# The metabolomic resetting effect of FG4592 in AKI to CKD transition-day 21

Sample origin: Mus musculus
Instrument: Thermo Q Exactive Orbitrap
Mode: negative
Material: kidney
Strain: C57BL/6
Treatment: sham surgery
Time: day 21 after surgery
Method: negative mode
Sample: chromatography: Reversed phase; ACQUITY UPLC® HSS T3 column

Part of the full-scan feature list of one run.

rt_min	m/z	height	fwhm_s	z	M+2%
2.07	211.072	8.4e4	12	-	-
2.07	200.092	7.5e4	9	-	-
2.07	168.065	6.9e4	5	-	-
2.07	126.055	6.8e4	8	-	-
2.07	216.031	6.2e4	6	-	-
2.07	119.049	6.1e4	8	-	-
2.07	199.097	6.0e4	12	-	-
2.07	276.019	5.0e4	7	-	-
2.07	123.027	4.4e4	64	-	-
2.09	234.956	5.9e5	4	-	-
2.09	134.046	5.3e5	76	1	-
2.09	87.007	5.0e5	17	-	-
2.09	342.988	3.3e5	4	-	-
2.09	186.076	2.8e5	6	-	-
2.09	115.039	2.4e5	16	-	-
2.09	164.038	1.5e5	7	-	-
2.09	189.113	1.4e5	7	-	-
2.09	174.022	1.3e5	4	-	-
2.09	171.007	1.2e5	6	-	-
2.09	170.045	5.8e4	46	-	-
2.09	168.029	5.7e4	9	-	-
2.09	213.088	5.4e4	8	-	-
2.09	128.038	4.8e4	9	-	-
2.09	194.067	3.7e4	9	-	-
2.11	115.919	6.4e5	7	-	-
2.11	327.024	2.8e5	6	-	-
2.11	129.054	2.4e5	46	-	-
2.11	360.999	1.6e5	5	-	-
2.11	198.074	1.5e5	8	-	-
2.11	230.012	1.4e5	5	-	-
2.11	211.108	1.3e5	10	-	-
2.11	329.021	1.2e5	5	-	-
2.11	104.042	1.2e5	89	-	-
2.11	243.135	1.1e5	7	-	-
2.11	131.070	1.0e5	11	-	-
2.11	100.932	1.0e5	5	-	-
2.11	132.899	1.0e5	57	-	-
2.11	132.922	6.7e4	9	-	-
2.11	116.919	6.2e4	11	-	-
2.11	190.014	6.1e4	10	-	-
2.11	152.071	4.4e4	10	-	-
2.11	94.979	3.9e4	35	-	-
2.11	176.034	3.5e4	41	-	-
2.14	203.997	3.6e5	10	1	-
2.14	217.029	6.3e4	23	-	-
2.14	281.114	3.2e4	6	-	-
2.14	234.987	3.0e4	7	-	-
2.17	208.934	2.2e5	15	-	-
2.17	135.893	2.0e5	39	-	-
2.17	172.957	1.9e5	22	-	-
2.17	210.931	1.1e5	8	-	-
2.17	286.912	4.2e4	11	-	-
2.17	218.963	3.9e4	17	-	-
2.17	154.946	3.7e4	11	-	-
2.17	212.999	3.3e4	54	-	-
2.17	172.946	2.8e4	20	-	-
2.17	173.957	2.7e4	7	-	-
2.17	187.060	2.7e4	5	-	-
2.19	136.890	4.6e5	70	-	-
2.19	129.054	2.5e5	25	-	-
2.19	167.045	7.7e4	8	-	-
2.19	137.891	5.9e4	50	-	-
2.19	216.013	3.0e4	10	-	-
2.19	188.035	2.8e4	9	-	-
2.21	124.039	3.3e5	64	-	-
2.21	138.055	1.8e5	14	-	-
2.21	143.914	1.5e5	15	-	-
2.21	281.971	3.3e4	8	-	-
2.23	292.141	1.4e5	9	1	-
2.23	255.048	2.9e4	7	-	-
2.23	152.045	2.8e4	12	-	-
2.23	124.039	3.0e5	10	-	-
2.23	130.038	2.7e4	13	-	-
2.24	144.065	2.2e5	14	-	-
2.25	130.982	3.3e5	9	-	-
2.25	194.914	3.1e4	8	-	-
2.26	134.046	4.1e5	5	-	-
2.27	117.018	2.6e5	3	-	-
2.29	162.041	1.2e5	13	-	-
2.30	137.023	2.8e5	7	-	-
2.30	145.097	2.1e5	6	-	-
2.30	237.061	2.6e4	37	-	-
2.31	194.896	2.8e4	7	-	-
2.32	130.982	3.6e5	5	-	-
2.32	130.050	2.4e5	6	-	-
2.32	116.034	2.3e5	11	1	-
2.32	104.034	2.3e5	4	-	-
2.32	194.914	2.7e4	9	-	-
2.34	192.911	2.2e5	49	-	-
2.35	272.884	4.9e5	40	-	-
2.35	134.046	3.6e5	3	-	-
2.35	129.018	1.7e5	4	-	-
2.35	273.884	1.2e5	37	-	-
2.35	235.953	5.4e4	19	-	-
2.35	248.023	2.6e4	19	-	-
2.35	117.018	2.4e5	2	-	-
2.36	104.034	2.2e5	3	-	-
2.36	138.055	1.0e5	6	-	-
2.37	130.982	3.8e5	4	-	-
2.38	130.050	2.4e5	5	-	-
